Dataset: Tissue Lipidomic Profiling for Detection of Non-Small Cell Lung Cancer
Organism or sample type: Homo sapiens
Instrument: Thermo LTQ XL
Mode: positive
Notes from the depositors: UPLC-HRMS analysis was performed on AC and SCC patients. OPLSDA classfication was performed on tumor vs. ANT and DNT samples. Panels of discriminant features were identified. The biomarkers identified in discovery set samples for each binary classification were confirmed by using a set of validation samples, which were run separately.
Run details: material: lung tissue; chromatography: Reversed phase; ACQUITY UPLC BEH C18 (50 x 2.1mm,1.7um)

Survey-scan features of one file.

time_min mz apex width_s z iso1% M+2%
5.23 740.5487 5.5e6 16 - - -
5.25 718.5277 4.9e7 20 1 48 12
5.25 764.5111 1.3e7 12 1 33 -
5.25 814.5480 5.8e6 15 - - -
5.25 810.5160 5.4e6 34 - - -
5.25 835.5211 4.6e6 20 1 75 -
5.27 715.5640 1.1e7 16 - - -
5.29 794.5581 1.9e7 10 1 56 15
5.33 719.5600 5.4e7 19 1 51 -
5.35 822.5894 8.7e6 12 1 63 -
5.35 766.5642 7.0e6 27 1 37 -
5.39 790.5652 1.3e7 12 1 58 -
5.39 878.5629 7.9e6 19 - - -
5.39 538.1559 7.0e6 12 - - -
5.41 537.1586 1.1e7 16 - - -
5.43 760.5017 6.8e6 20 - - -
5.45 536.1583 1.7e7 14 - - -
5.45 747.5063 8.5e6 16 - - -
5.47 806.5582 5.5e8 14 1 51 29
5.47 744.5434 8.9e7 18 1 46 13
5.47 575.4955 4.3e7 18 1 42 -
5.47 764.5345 2.2e7 17 - - -
5.47 849.6082 5.1e6 9 - - -
5.51 1194.8029 5.4e6 12 1 93 -
5.52 602.5142 9.1e6 19 - - -
5.54 858.5885 4.4e7 12 1 58 22
5.56 832.5732 1.1e8 13 1 63 17
5.56 770.5584 2.8e7 12 1 46 17
5.56 765.5385 7.1e6 16 - - -
5.56 544.4496 7.0e6 10 - - -
5.56 773.5211 6.8e6 12 - - -
5.56 848.6041 5.9e6 15 - - -
5.58 792.5792 3.9e7 9 1 49 13
5.58 601.5108 2.6e7 17 - - -
5.58 740.5120 8.8e6 15 - - -
5.58 577.5022 5.7e6 19 - - -
5.68 750.5532 8.3e6 13 - - -
5.70 703.6285 6.6e6 14 - - -
5.74 706.5274 5.3e8 14 1 44 10
5.74 339.2845 5.8e6 35 - - -
5.78 703.5642 1.3e9 19 1 45 11
5.78 184.0704 4.4e7 45 - - -
5.82 185.0544 5.4e6 35 - - -
5.91 862.6108 5.6e6 16 - - -
5.93 782.5568 1.0e9 17 1 46 -
5.97 729.5785 1.7e7 19 1 51 -
5.97 764.5088 1.2e7 17 1 42 -
5.97 748.5150 7.0e6 19 1 50 -
5.99 520.5009 4.8e6 20 - - -
6.01 808.5718 2.8e8 16 1 49 15
6.05 732.5419 4.4e8 23 1 46 12
6.05 791.5643 6.5e6 13 - - -
6.07 790.5608 7.5e6 21 - - -
6.09 735.5510 8.7e6 23 - - -
6.13 790.5250 7.4e6 21 - - -
6.18 834.5869 3.9e7 21 1 54 24
6.18 836.5301 1.9e7 14 1 58 -
6.20 758.5575 1.2e9 24 1 49 13
6.24 758.6283 9.0e6 14 1 50 -
6.28 700.5609 9.9e6 16 1 40 -
6.34 784.5729 4.2e8 43 1 51 13
6.40 787.5821 1.3e7 40 - - -
6.41 904.5770 3.6e7 37 1 70 20
6.43 627.5252 4.4e7 43 - - -
6.43 887.5506 1.4e7 35 - - -
6.43 551.4949 1.2e7 15 1 37 -
6.43 818.5933 1.1e7 17 1 44 -
6.45 690.5327 7.5e6 15 - - -
6.47 705.5796 1.5e8 22 1 47 13
6.49 740.5103 3.6e7 22 - - -
6.49 888.5541 9.5e6 27 - - -
6.55 766.5263 3.7e7 28 1 50 17
6.55 577.5104 2.5e7 45 1 54 17
6.55 628.5285 2.4e7 34 1 27 -
6.55 741.5134 1.8e7 22 - - -
6.61 766.5628 1.4e8 21 1 48 -
6.61 838.5461 9.6e6 46 - - -
6.63 720.5429 1.6e8 22 1 43 11
6.65 718.5838 2.7e7 20 1 26 -
6.68 813.5344 2.2e7 45 - - -
6.70 717.5795 5.5e7 27 - - -
6.72 748.5162 5.0e7 27 1 52 -
6.74 792.5785 3.7e7 23 1 58 -
6.74 792.5425 4.9e6 15 - - -
6.76 796.5721 6.4e7 17 1 41 -
6.76 692.5484 9.0e6 21 1 53 -
6.76 823.5923 5.8e6 16 - - -
6.76 839.5495 5.8e6 46 - - -
6.78 746.5578 7.7e7 32 1 50 -
6.78 774.5313 1.5e7 31 - - -
6.78 717.5161 1.3e7 30 1 33 -
6.84 822.5880 6.5e6 12 - - -
6.84 717.5504 5.8e6 28 - - -
6.90 886.6181 1.1e7 17 1 66 -
6.91 716.5112 2.8e7 29 - - -
6.91 763.5197 5.9e6 36 - - -
6.93 768.5781 2.0e8 22 1 47 -
6.93 742.5627 4.9e7 20 - - -
6.93 610.1747 2.0e7 18 1 52 41
6.95 794.5933 2.5e8 21 1 55 13
6.95 603.5253 2.7e7 30 1 50 -
6.95 743.5295 1.8e7 29 1 27 -
6.95 775.5352 1.1e7 32 - - -
6.95 819.5963 4.6e6 18 - - -
6.99 743.5658 2.1e7 21 - - -
6.99 716.5475 1.2e7 24 - - -
6.99 814.5401 7.2e6 32 - - -
7.03 748.5647 9.9e6 29 - - -
7.05 729.5789 5.1e6 25 - - -
7.09 742.5260 4.0e7 32 - - -
7.09 798.5853 1.2e7 25 1 55 -
7.09 719.5649 9.9e6 27 - - -
7.11 811.5911 1.1e8 23 1 30 6
7.11 772.5725 1.0e8 22 1 48 15
7.11 812.5315 3.8e7 45 - - -
7.11 762.5161 1.0e7 45 - - -
7.13 834.5874 9.9e7 21 1 53 -
7.13 820.6079 1.7e7 28 1 59 -
7.13 880.5770 8.3e6 35 - - -
7.15 788.5311 5.1e7 32 1 48 -
7.15 718.5596 2.1e7 24 - - -
7.15 860.6027 5.2e6 16 - - -
7.16 810.5877 2.2e8 23 - - -
7.18 780.5773 1.0e7 21 1 75 -
7.20 836.6015 5.4e7 20 1 55 15
7.22 746.5862 9.0e6 15 - - -
7.26 338.3366 5.4e6 10 - - -
7.26 806.5551 4.6e6 9 - - -
7.28 744.5782 8.1e7 16 1 55 -
7.28 862.6177 9.4e6 16 - - -
7.28 790.5365 7.6e6 25 - - -
7.28 282.2745 5.5e6 55 - - -
7.30 663.4430 8.0e7 10 1 48 13
7.30 770.5930 6.2e7 13 1 49 -
7.30 726.5224 3.2e7 17 1 18 -
7.30 680.4693 2.6e7 12 1 54 16
7.32 719.5938 1.1e7 10 - - -
7.36 724.5160 2.5e8 17 1 44 -
7.36 750.5312 9.4e7 18 1 48 14
7.36 863.6215 5.4e6 23 - - -
7.40 538.5111 6.9e7 10 1 33 -
7.40 776.5447 6.1e6 29 1 77 -
7.41 520.5009 5.1e7 12 1 41 -
7.41 768.5409 6.7e6 25 - - -
7.41 102.0901 4.7e6 21 - - -
7.53 734.5580 1.6e9 26 1 45 12
7.57 184.0704 3.1e7 151 - - -
7.66 814.5456 1.7e7 23 1 59 -
7.70 731.5944 6.9e7 32 1 47 20
7.76 760.5729 7.6e8 39 1 46 13
7.76 810.5876 3.5e8 35 1 51 -
7.76 700.5161 6.3e6 29 - - -
7.78 836.6032 1.7e7 30 1 70 21
7.82 783.6255 1.2e7 20 - - -
7.87 757.6099 8.4e6 36 - - -
8.01 841.5646 1.1e7 33 - - -
8.05 792.5412 1.0e7 35 1 42 -
8.07 768.5762 6.3e6 32 - - -
8.09 786.5133 4.7e6 30 - - -
8.14 786.5883 8.5e8 31 - - -
8.14 788.5946 1.3e8 30 1 23 -
8.14 840.5613 2.0e7 30 - - -
8.20 787.5915 4.4e8 31 - - -
8.28 809.6400 1.3e7 36 1 42 -
8.28 882.5922 5.1e6 16 - - -
8.32 785.5759 8.6e6 27 - - -
8.32 720.5376 5.3e6 42 - - -
8.32 812.5326 4.9e6 95 - - -
8.34 797.6114 1.3e7 23 - - -
8.34 788.5344 4.7e6 38 - - -
8.35 738.5317 1.8e7 18 1 40 -
8.37 784.5721 1.6e7 47 - - -
8.37 627.5249 8.9e6 31 - - -
8.37 790.6005 4.7e6 32 - - -
8.39 718.5271 4.0e7 27 1 46 -
8.39 692.5115 5.4e6 22 - - -
8.41 794.5565 1.3e7 22 - - -
8.41 823.6276 5.4e6 17 - - -
8.41 798.6156 5.1e6 14 - - -
8.47 795.5602 7.2e6 21 - - -
8.49 768.5418 2.0e8 29 1 48 -
8.51 733.6101 2.2e7 31 - - -
8.55 770.5485 2.7e7 28 1 22 -
8.55 704.5672 8.9e6 21 1 48 -
8.55 820.6087 5.3e6 40 - - -
8.57 718.5634 1.3e8 25 1 50 -
8.57 734.6129 1.1e7 24 - - -
8.57 540.5272 1.1e7 24 - - -
8.59 605.5410 1.8e7 52 1 46 -
8.60 790.5470 1.4e8 51 1 52 15
8.66 812.6034 1.9e8 33 1 49 14
8.66 748.5733 8.9e7 25 1 56 -
8.68 744.5786 4.6e7 24 1 40 -
8.68 794.5931 2.6e7 23 1 53 -
8.68 829.6666 5.9e6 39 - - -
8.72 745.6103 1.5e7 25 - - -
8.72 793.5558 5.5e6 50 - - -
8.76 776.5469 2.6e7 31 1 66 -
8.76 684.1923 1.3e7 20 1 68 40
8.76 750.5803 1.0e7 27 - - -
